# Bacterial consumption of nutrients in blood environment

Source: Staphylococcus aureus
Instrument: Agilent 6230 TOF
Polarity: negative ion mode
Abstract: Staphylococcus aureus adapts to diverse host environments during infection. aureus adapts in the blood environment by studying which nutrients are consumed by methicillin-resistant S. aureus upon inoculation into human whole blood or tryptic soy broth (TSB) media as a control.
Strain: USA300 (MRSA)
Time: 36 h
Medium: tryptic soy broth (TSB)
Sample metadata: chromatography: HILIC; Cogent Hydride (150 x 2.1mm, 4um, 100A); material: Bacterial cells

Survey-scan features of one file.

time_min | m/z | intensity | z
6.49 | 146.923 | 8.6e3 | -
6.50 | 136.862 | 1.9e4 | -
6.52 | 130.929 | 7.0e3 | -
6.54 | 134.865 | 4.8e4 | -
6.54 | 1066.926 | 6.8e3 | -
6.55 | 218.934 | 2.1e4 | -
6.55 | 116.926 | 1.0e4 | -
6.55 | 944.808 | 6.1e3 | 1
6.59 | 216.933 | 2.6e4 | -
6.59 | 876.821 | 8.3e3 | -
6.59 | 740.491 | 7.5e3 | -
6.59 | 440.250 | 6.6e3 | -
6.60 | 915.594 | 2.2e4 | 1
6.60 | 808.833 | 1.2e4 | 1
6.60 | 798.805 | 6.1e3 | -
6.62 | 145.923 | 2.4e4 | -
6.62 | 111.860 | 6.8e3 | -
6.64 | 672.858 | 2.1e4 | 1
6.64 | 458.869 | 6.3e3 | -
6.64 | 220.930 | 6.2e3 | -
6.67 | 740.845 | 1.6e4 | -
6.67 | 1038.002 | 7.3e3 | -
6.67 | 730.817 | 6.8e3 | 1
6.69 | 604.870 | 2.3e4 | -
6.70 | 526.855 | 7.4e3 | -
6.72 | 254.025 | 1.1e4 | -
6.72 | 662.830 | 7.3e3 | -
6.74 | 186.037 | 2.5e4 | -
6.74 | 536.883 | 2.4e4 | -
6.74 | 118.050 | 2.2e4 | -
6.74 | 549.166 | 8.9e3 | -
6.75 | 594.843 | 8.0e3 | -
6.75 | 413.108 | 5.8e3 | -
6.79 | 441.053 | 7.8e3 | -
6.79 | 503.165 | 7.2e3 | -
6.79 | 154.036 | 7.0e3 | -
6.84 | 563.182 | 7.8e3 | -
6.87 | 573.318 | 8.4e3 | -
6.89 | 237.984 | 3.0e4 | -
6.89 | 468.895 | 2.5e4 | -
6.89 | 390.880 | 5.8e3 | -
6.90 | 363.127 | 4.6e4 | 1
6.92 | 400.908 | 2.7e4 | -
6.92 | 182.984 | 5.9e3 | -
6.92 | 141.922 | 5.9e3 | -
6.94 | 379.123 | 2.2e4 | 1
6.94 | 311.134 | 1.9e4 | -
6.94 | 301.148 | 1.6e4 | 1
6.95 | 239.089 | 9.9e3 | -
6.95 | 111.858 | 6.6e3 | -
6.95 | 265.128 | 6.2e3 | -
6.97 | 381.084 | 4.2e4 | 1
6.97 | 305.077 | 4.1e4 | -
6.97 | 279.070 | 3.3e4 | -
6.97 | 211.082 | 2.6e4 | 1
6.97 | 373.065 | 2.0e4 | 1
6.97 | 313.097 | 2.0e4 | -
6.97 | 620.844 | 1.3e4 | -
6.97 | 267.092 | 9.0e3 | -
6.97 | 824.807 | 7.9e3 | -
6.97 | 617.275 | 7.8e3 | 1
6.97 | 652.370 | 7.7e3 | 1
6.97 | 840.783 | 6.4e3 | -
6.97 | 610.817 | 6.1e3 | -
6.99 | 226.080 | 1.7e4 | -
6.99 | 688.327 | 1.3e4 | 2
6.99 | 756.315 | 7.9e3 | 2
7.00 | 332.920 | 2.8e4 | -
7.00 | 704.807 | 9.6e3 | -
7.00 | 417.159 | 8.7e3 | -
7.00 | 165.076 | 6.9e3 | -
7.02 | 309.132 | 2.9e4 | -
7.02 | 650.387 | 2.2e4 | 1
7.02 | 349.170 | 2.1e4 | -
7.02 | 484.869 | 1.9e4 | -
7.02 | 552.857 | 1.5e4 | -
7.02 | 636.819 | 1.1e4 | -
7.02 | 718.373 | 1.0e4 | 1
7.02 | 511.254 | 9.7e3 | -
7.02 | 772.795 | 8.1e3 | -
7.02 | 240.088 | 7.7e3 | -
7.02 | 90.127 | 5.7e3 | -
7.04 | 420.149 | 4.3e4 | 1
7.04 | 352.161 | 4.3e4 | 1
7.04 | 273.155 | 3.3e4 | 1
7.04 | 306.155 | 2.2e4 | -
7.04 | 416.882 | 1.7e4 | -
7.04 | 666.345 | 1.3e4 | 1
7.04 | 568.831 | 1.2e4 | -
7.04 | 205.073 | 1.1e4 | -
7.04 | 396.127 | 9.1e3 | -
7.04 | 720.780 | 7.9e3 | -
7.04 | 426.234 | 7.5e3 | -
7.04 | 788.768 | 7.4e3 | -
7.04 | 306.079 | 7.2e3 | -
7.04 | 304.033 | 7.0e3 | -
7.05 | 348.894 | 2.3e4 | -
7.05 | 349.111 | 1.9e4 | -
7.05 | 500.844 | 1.4e4 | -
7.05 | 442.226 | 1.3e4 | -
7.05 | 281.124 | 1.3e4 | -
7.05 | 584.805 | 1.2e4 | -
7.05 | 652.792 | 1.0e4 | -
7.05 | 148.051 | 9.4e3 | -
7.05 | 736.752 | 8.8e3 | -
7.05 | 235.118 | 7.1e3 | -
7.05 | 804.742 | 6.5e3 | -
7.05 | 224.076 | 6.2e3 | -
7.05 | 888.700 | 6.0e3 | -
7.07 | 432.856 | 1.7e4 | -
7.07 | 668.766 | 1.1e4 | -
7.07 | 820.714 | 5.9e3 | -
7.09 | 684.739 | 1.3e4 | 1
7.10 | 448.830 | 2.4e4 | -
7.10 | 382.841 | 9.2e3 | -
7.12 | 296.881 | 3.3e4 | -
7.12 | 130.957 | 3.0e4 | -
7.12 | 704.301 | 1.7e4 | -
7.12 | 516.817 | 1.5e4 | -
7.12 | 700.713 | 1.4e4 | -
7.12 | 752.727 | 9.7e3 | 1
7.12 | 868.637 | 8.5e3 | -
7.12 | 854.663 | 7.9e3 | -
7.12 | 716.688 | 6.5e3 | -
7.14 | 321.051 | 4.7e4 | 1
7.14 | 280.907 | 3.6e4 | 1
7.14 | 214.918 | 1.1e4 | -
7.15 | 600.778 | 1.5e4 | -
7.15 | 836.689 | 8.0e3 | 1
7.15 | 870.641 | 5.9e3 | -
7.17 | 548.765 | 1.3e4 | -
7.17 | 405.013 | 1.2e4 | -
7.17 | 852.663 | 1.2e4 | 1
7.17 | 129.963 | 1.1e4 | -
7.17 | 366.867 | 8.6e3 | -
7.17 | 473.001 | 8.2e3 | -
7.17 | 770.702 | 7.8e3 | -
7.17 | 936.626 | 7.3e3 | 1
7.17 | 686.739 | 6.7e3 | -
7.19 | 784.675 | 1.1e4 | 1
7.19 | 618.751 | 8.1e3 | -
7.19 | 488.975 | 7.7e3 | -
7.19 | 518.817 | 6.3e3 | -
7.20 | 532.791 | 2.2e4 | 1
7.20 | 602.778 | 6.4e3 | -
7.22 | 364.868 | 3.3e4 | 1
7.22 | 380.842 | 2.7e4 | -
7.22 | 198.016 | 2.2e4 | -
7.22 | 464.804 | 1.8e4 | -
7.22 | 616.752 | 1.6e4 | -
7.22 | 768.701 | 1.2e4 | 1
7.24 | 450.829 | 8.1e3 | -
7.24 | 466.803 | 7.8e3 | -
7.24 | 158.045 | 7.2e3 | -
7.24 | 556.962 | 6.0e3 | -
7.25 | 266.003 | 1.6e4 | -
7.25 | 250.028 | 1.4e4 | -
7.25 | 160.060 | 1.2e4 | -
7.25 | 267.076 | 1.2e4 | -
7.25 | 702.715 | 8.5e3 | -
7.27 | 114.054 | 4.5e4 | -
7.27 | 251.100 | 1.7e4 | 1
7.27 | 298.880 | 9.4e3 | -
7.29 | 182.043 | 2.9e4 | -
7.32 | 215.006 | 1.6e4 | -
7.32 | 199.031 | 1.3e4 | -
7.32 | 282.993 | 6.7e3 | -
7.32 | 618.831 | 5.9e3 | -
7.35 | 131.045 | 3.2e4 | -
7.35 | 298.966 | 6.1e3 | -
7.39 | 1021.614 | 8.5e3 | -
7.39 | 1035.810 | 7.0e3 | -
7.48 | 1031.089 | 1.0e4 | 1
7.48 | 785.152 | 7.7e3 | -
7.50 | 665.213 | 3.9e4 | 1
7.50 | 879.141 | 2.9e4 | 1
7.50 | 947.129 | 1.4e4 | 1
7.50 | 1115.051 | 6.7e3 | 1
7.52 | 779.205 | 2.1e4 | 1
7.52 | 863.168 | 2.0e4 | 1
7.52 | 963.102 | 1.6e4 | 1
7.52 | 701.192 | 1.2e4 | 1
7.52 | 1047.063 | 9.4e3 | 1
7.63 | 187.107 | 9.9e3 | -
7.65 | 264.059 | 1.2e4 | -
7.65 | 280.034 | 9.5e3 | -
7.67 | 1021.630 | 7.3e3 | -
7.68 | 198.945 | 9.3e3 | -
7.72 | 420.152 | 7.9e3 | -
7.72 | 111.853 | 5.9e3 | -
7.75 | 652.372 | 1.2e4 | 1
7.75 | 854.661 | 6.2e3 | -
7.75 | 760.257 | 6.0e3 | -
7.77 | 192.076 | 1.4e4 | -
7.77 | 301.001 | 7.3e3 | -
7.77 | 1022.579 | 6.9e3 | -
7.80 | 791.333 | 6.8e3 | -
7.82 | 270.879 | 6.5e3 | -
7.85 | 90.128 | 6.5e3 | -
7.87 | 306.072 | 8.7e3 | -
